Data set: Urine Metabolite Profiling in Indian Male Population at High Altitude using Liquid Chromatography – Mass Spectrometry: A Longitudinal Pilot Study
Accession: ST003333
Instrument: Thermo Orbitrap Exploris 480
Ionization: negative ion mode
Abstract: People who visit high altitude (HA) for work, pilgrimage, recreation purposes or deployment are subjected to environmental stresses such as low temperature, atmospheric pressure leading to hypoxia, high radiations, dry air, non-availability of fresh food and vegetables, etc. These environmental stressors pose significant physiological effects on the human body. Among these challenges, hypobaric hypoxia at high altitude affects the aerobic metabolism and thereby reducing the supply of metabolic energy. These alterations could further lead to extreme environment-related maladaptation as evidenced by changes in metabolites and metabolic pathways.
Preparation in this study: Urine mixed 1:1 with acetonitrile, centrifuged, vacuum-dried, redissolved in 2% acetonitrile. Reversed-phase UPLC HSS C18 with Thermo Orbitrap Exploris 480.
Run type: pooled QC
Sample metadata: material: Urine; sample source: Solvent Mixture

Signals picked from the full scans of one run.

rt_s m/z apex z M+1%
77 206.960 4.6e6 - -
77 180.052 4.5e6 - -
77 100.040 3.0e6 - -
77 127.051 2.4e6 - -
78 279.071 7.0e6 1 12
78 369.006 6.1e6 1 10
78 516.075 5.6e6 1 16
78 292.957 4.2e6 - -
79 232.028 1.3e7 1 6
79 359.097 8.1e6 1 17
79 236.059 1.9e6 - -
80 506.124 5.7e6 1 24
80 430.076 3.6e6 - -
80 270.975 2.5e6 - -
80 354.027 2.5e6 - -
81 411.059 1.1e7 1 14
81 480.058 5.3e6 1 15
81 556.107 3.2e6 - -
81 173.005 2.2e6 - -
82 470.041 7.1e6 1 19
82 151.061 5.4e6 1 9
82 320.958 3.8e6 - -
82 567.112 1.9e6 - -
83 544.059 9.4e6 1 18
83 344.010 4.5e6 - -
83 220.975 2.0e6 - -
83 418.988 1.8e6 - -
84 702.116 3.4e6 1 25
84 628.099 2.9e6 - -
84 555.064 2.8e6 - -
84 263.008 2.5e6 - -
84 527.080 2.4e6 - -
84 342.940 2.3e6 - -
85 125.024 7.3e6 - -
85 174.076 7.2e6 1 7
85 479.015 7.1e6 1 14
85 120.012 4.7e6 - -
85 127.015 2.5e6 - -
86 187.024 4.9e6 - -
87 125.024 7.7e6 - -
87 237.006 3.4e6 - -
87 157.014 2.0e6 - -
87 180.066 1.9e6 - -
88 279.071 8.7e6 1 12
88 175.024 5.6e6 - -
88 317.050 4.5e6 1 16
88 287.040 3.5e6 1 14
88 280.085 3.0e6 - -
88 245.113 3.0e6 - -
88 286.103 2.9e6 1 15
88 204.087 2.0e6 - -
89 418.109 1.0e7 1 17
89 257.077 6.8e6 1 12
89 218.066 6.3e6 1 10
89 167.034 5.1e6 1 11
89 162.048 3.2e6 - -
89 148.991 3.2e6 - -
89 191.968 2.8e6 1 21
89 105.001 2.3e6 - -
90 126.031 8.0e6 - -
90 101.024 4.4e6 - -
90 143.035 3.8e6 - -
90 192.961 2.3e6 - -
90 162.022 2.2e6 - -
90 289.055 1.8e6 - -
91 172.061 4.1e6 1 12
91 323.018 3.5e6 - -
91 275.070 2.7e6 1 12
91 250.074 2.3e6 - -
91 285.968 2.2e6 - -
91 607.118 2.0e6 - -
91 326.000 1.9e6 - -
91 307.950 1.8e6 - -
92 197.067 1.2e7 1 10
93 147.066 1.3e7 - -
93 250.038 6.4e6 1 9
93 151.061 4.9e6 - -
93 311.984 1.9e6 - -
94 176.986 3.2e6 - -
94 226.390 1.8e6 - -
96 524.052 4.5e6 1 15
96 308.080 2.2e6 - -
97 217.976 7.3e6 - -
97 496.057 4.6e6 1 16
97 323.984 3.4e6 - -
98 147.066 1.2e7 - -
98 591.024 3.8e6 1 30
98 159.066 3.4e6 - -
98 173.986 2.9e6 - -
98 530.107 2.5e6 - -
98 563.029 1.9e6 - -
99 216.033 1.5e7 1 11
99 754.087 1.1e7 1 27
99 477.062 9.4e6 1 20
99 357.989 8.7e6 - -
99 465.062 6.1e6 1 24
99 726.092 5.6e6 1 32
99 230.066 4.9e6 - -
99 738.093 3.9e6 - -
99 590.080 3.6e6 1 24
99 710.097 2.5e6 - -
99 339.979 2.4e6 - -
99 522.083 2.4e6 - -
99 261.022 2.0e6 - -
99 449.068 1.8e6 - -
100 782.082 1.0e7 1 31
100 144.066 7.3e6 - -
100 645.127 4.1e6 1 27
100 384.097 3.8e6 1 16
100 145.050 3.5e6 - -
100 201.087 2.4e6 - -
100 1043.112 2.4e6 1 37
101 119.035 1.4e7 - -
101 543.034 3.9e6 1 22
102 329.050 4.7e6 1 19
102 102.056 4.5e6 - -
102 619.019 3.9e6 1 21
102 534.156 3.1e6 1 29
102 694.168 3.0e6 - -
102 525.083 2.9e6 - -
102 379.971 2.6e6 - -
102 488.169 2.5e6 1 23
102 260.013 2.4e6 - -
102 427.017 2.0e6 - -
103 128.035 1.5e7 - -
103 264.054 7.4e6 1 15
103 126.031 7.4e6 1 9
103 580.096 6.6e6 1 27
103 282.004 4.1e6 1 15
103 177.022 2.6e6 - -
103 531.105 2.3e6 - -
103 231.991 2.2e6 - -
103 449.103 2.1e6 - -
104 119.035 1.6e7 - -
104 117.019 1.6e7 - -
104 102.056 9.7e6 - -
104 161.045 5.9e6 - -
104 417.033 4.0e6 - -
104 186.076 3.4e6 - -
104 280.085 3.2e6 - -
104 196.010 2.3e6 - -
104 606.170 2.3e6 1 35
104 100.077 2.1e6 - -
104 314.098 2.1e6 - -
104 246.991 1.9e6 - -
105 125.024 1.0e7 - -
105 450.015 8.2e6 1 16
105 509.059 5.5e6 1 19
105 711.045 4.4e6 1 32
105 148.991 2.9e6 - -
105 173.092 2.7e6 - -
105 173.045 2.6e6 - -
105 471.997 2.5e6 - -
105 237.007 2.2e6 - -
105 297.118 2.1e6 - -
105 165.019 2.0e6 - -
105 126.056 1.8e6 - -
106 280.027 4.7e6 1 19
106 613.081 4.0e6 - -
106 476.133 3.8e6 1 28
106 317.098 3.8e6 1 12
106 542.044 3.4e6 - -
106 193.035 2.9e6 - -
106 535.133 2.4e6 - -
106 639.139 2.4e6 - -
106 109.029 2.2e6 - -
106 157.050 2.1e6 - -
106 443.107 1.8e6 - -
106 327.130 1.8e6 - -
106 143.035 9.3e6 1 7
106 345.140 6.4e6 1 19
106 405.096 5.6e6 1 17
108 535.176 9.5e6 1 35
108 544.154 6.8e6 1 26
108 431.213 6.4e6 1 21
108 187.024 5.3e6 - -
108 307.989 3.8e6 1 11
108 267.072 3.4e6 - -
108 426.011 2.6e6 - -
108 216.100 2.4e6 - -
108 313.070 2.4e6 - -
108 648.117 2.3e6 1 38
108 221.012 1.9e6 - -
108 298.069 1.9e6 - -
108 169.014 1.8e6 - -
109 128.035 1.5e7 - -
109 421.091 1.1e7 1 16
109 303.028 4.5e6 1 16
109 177.009 4.4e6 - -
109 278.069 4.1e6 1 12
109 383.118 3.6e6 - -
109 117.019 3.5e6 - -
109 534.032 3.3e6 - -
109 234.007 2.6e6 - -
109 252.073 2.1e6 - -
109 331.077 2.0e6 - -
109 155.046 1.8e6 - -
110 250.038 1.3e7 1 9
110 525.054 4.9e6 1 27
110 477.080 4.9e6 1 21
110 530.059 4.6e6 1 28
110 540.181 4.2e6 1 24
110 551.128 2.7e6 1 26
110 535.037 2.6e6 - -
110 205.980 2.4e6 - -
110 410.968 2.4e6 - -
110 206.996 2.3e6 - -
110 644.145 2.3e6 - -
110 574.035 2.0e6 - -
110 432.950 2.0e6 - -
110 484.057 1.9e6 - -
110 397.146 1.9e6 - -
111 504.029 9.6e6 1 21
111 387.024 5.4e6 - -
111 501.109 2.0e6 - -
112 197.067 8.2e6 1 7
112 116.017 6.5e6 - -
112 205.071 2.9e6 - -
112 480.085 2.1e6 - -
112 283.067 1.9e6 - -
112 279.003 1.9e6 - -
112 578.083 1.8e6 1 49
113 194.048 9.7e6 1 7
113 171.066 3.8e6 - -
114 234.991 1.5e7 1 9
114 262.074 8.4e6 1 11
114 144.066 6.5e6 - -
114 329.087 6.2e6 1 16
114 157.077 5.2e6 - -
114 623.120 2.8e6 1 26
114 422.038 2.3e6 1 28
114 274.129 2.0e6 - -
115 162.022 9.3e6 - -
115 396.008 8.5e6 1 8
115 597.090 3.0e6 1 20
115 134.061 2.6e6 - -
115 369.059 2.3e6 - -
115 129.055 2.1e6 - -
116 445.090 1.5e7 1 18
116 138.056 1.2e7 1 8
116 373.099 5.2e6 - -
116 187.108 2.7e6 - -
116 181.071 2.7e6 - -
116 197.045 2.6e6 - -
116 230.066 2.3e6 - -
117 143.035 4.8e6 - -
117 388.033 3.8e6 1 13
117 543.057 2.3e6 1 21
118 289.055 4.1e6 - -
118 220.064 4.1e6 1 11
118 215.996 1.8e6 - -
119 233.012 6.2e6 1 9
119 252.054 4.9e6 1 10
119 213.124 1.8e6 1 18
119 273.145 1.8e6 - -
120 174.077 6.1e6 1 12
121 112.051 3.4e6 - -
121 328.081 2.3e6 - -
121 116.035 2.0e6 - -
122 142.051 4.2e6 - -
122 293.087 3.7e6 1 12
122 213.087 3.5e6 1 15
123 144.030 9.6e6 1 7
123 288.119 9.2e6 1 12
123 344.039 4.7e6 1 12
123 211.072 3.0e6 - -
123 297.118 2.5e6 - -
123 267.134 2.3e6 1 15
123 238.020 2.1e6 - -
124 206.996 4.5e6 - -
124 133.050 4.3e6 - -
124 270.108 3.6e6 1 12
124 302.051 3.5e6 1 15
124 219.991 2.3e6 - -
124 287.088 2.2e6 - -
124 185.092 2.1e6 - -
124 326.051 2.1e6 1 13
124 231.098 1.8e6 - -
124 386.086 1.7e6 - -
125 126.031 8.2e6 1 6
125 111.009 5.7e6 - -
125 265.092 2.5e6 1 15
126 248.970 4.1e6 1 11
126 151.061 3.9e6 - -
126 320.091 2.4e6 1 13
126 290.033 2.1e6 - -
127 178.053 1.0e7 - -
127 447.106 9.7e6 1 20
127 216.033 7.0e6 1 9
127 467.129 5.0e6 1 26
127 204.087 2.8e6 - -
127 573.178 2.5e6 1 28
127 287.070 2.2e6 - -
127 448.138 1.9e6 - -
127 314.080 1.9e6 - -
128 315.082 1.2e7 1 11
128 367.044 1.0e7 1 11
128 425.082 8.6e6 1 19
128 154.998 7.9e6 1 7
128 269.077 7.6e6 1 11
128 137.035 5.9e6 - -
128 188.092 5.5e6 - -
128 491.059 4.6e6 - -
128 301.055 4.2e6 1 17
129 111.009 1.2e7 - -
129 246.043 8.8e6 1 12
129 214.017 4.3e6 - -
129 250.074 3.6e6 - -
129 194.942 3.2e6 - -
129 392.118 3.1e6 - -
129 227.996 2.4e6 - -
129 433.108 1.8e6 - -
130 202.071 1.4e7 1 8
130 488.132 7.4e6 1 20
130 451.120 3.0e6 - -
130 224.059 1.9e6 - -
130 141.019 1.9e6 - -
131 203.996 1.3e7 1 5
131 307.989 5.4e6 - -
131 438.999 5.0e6 - -
131 139.039 2.6e6 - -
131 527.992 2.2e6 - -
131 316.963 2.2e6 - -
131 460.033 2.0e6 - -
131 508.121 2.0e6 - -
131 476.955 1.8e6 - -
132 144.066 1.2e7 - -
132 219.996 6.8e6 - -
132 200.056 6.6e6 1 16
132 460.981 5.6e6 - -
132 131.035 3.3e6 - -
132 423.021 3.1e6 - -
132 153.019 2.9e6 - -
132 621.042 2.6e6 - -
132 262.074 1.9e6 - -
133 290.069 5.6e6 - -
133 142.051 4.7e6 - -
133 279.003 4.6e6 - -
133 222.991 4.3e6 - -
133 400.092 3.5e6 - -
133 182.033 2.5e6 - -
133 250.986 2.4e6 - -
134 119.035 1.2e7 - -
134 534.127 5.2e6 - -
134 161.045 5.1e6 - -
134 197.807 5.0e6 - -
134 195.810 4.2e6 - -
134 497.114 4.1e6 1 22
134 199.804 2.3e6 - -
135 219.001 8.2e6 - -
135 219.004 3.7e6 - -
135 568.072 3.1e6 - -
135 227.022 2.6e6 - -
135 431.050 2.1e6 - -
135 374.076 2.1e6 - -
135 211.037 2.1e6 - -
135 567.125 2.1e6 - -
136 642.165 1.2e7 1 25
136 175.024 1.0e7 - -
136 117.055 9.2e6 - -
136 191.055 6.6e6 - -
136 542.197 4.5e6 - -
136 527.150 3.9e6 - -
136 701.170 2.8e6 - -
136 127.040 2.5e6 - -
136 325.106 2.1e6 - -
136 617.163 1.8e6 - -
137 113.024 9.2e6 - -
137 290.033 4.3e6 - -
137 357.067 3.0e6 - -
137 326.073 3.0e6 - -
137 873.184 2.6e6 1 42
137 218.012 1.8e6 - -
137 285.072 1.8e6 - -
138 576.101 9.9e6 1 27
138 518.095 4.9e6 1 27
138 226.390 2.8e6 - -
139 1307.369 5.5e6 1 88
139 751.147 3.7e6 1 40
139 1143.822 3.5e6 2 98
139 252.054 3.1e6 - -
140 150.055 3.7e6 - -
140 416.082 2.7e6 - -
140 703.181 2.5e6 - -
141 326.075 4.3e6 - -
141 653.209 4.0e6 - -
141 1307.870 4.0e6 2 121
141 239.078 3.5e6 - -
141 101.061 3.2e6 - -
141 145.050 2.6e6 - -
142 250.074 4.8e6 1 15
142 577.169 4.0e6 - -
142 424.063 2.3e6 - -
143 675.163 1.5e7 1 33
143 275.054 3.5e6 - -
143 326.098 3.5e6 - -
143 691.137 3.3e6 1 33
144 115.040 1.2e7 1 7
144 656.144 7.4e6 1 34
144 150.055 3.3e6 - -
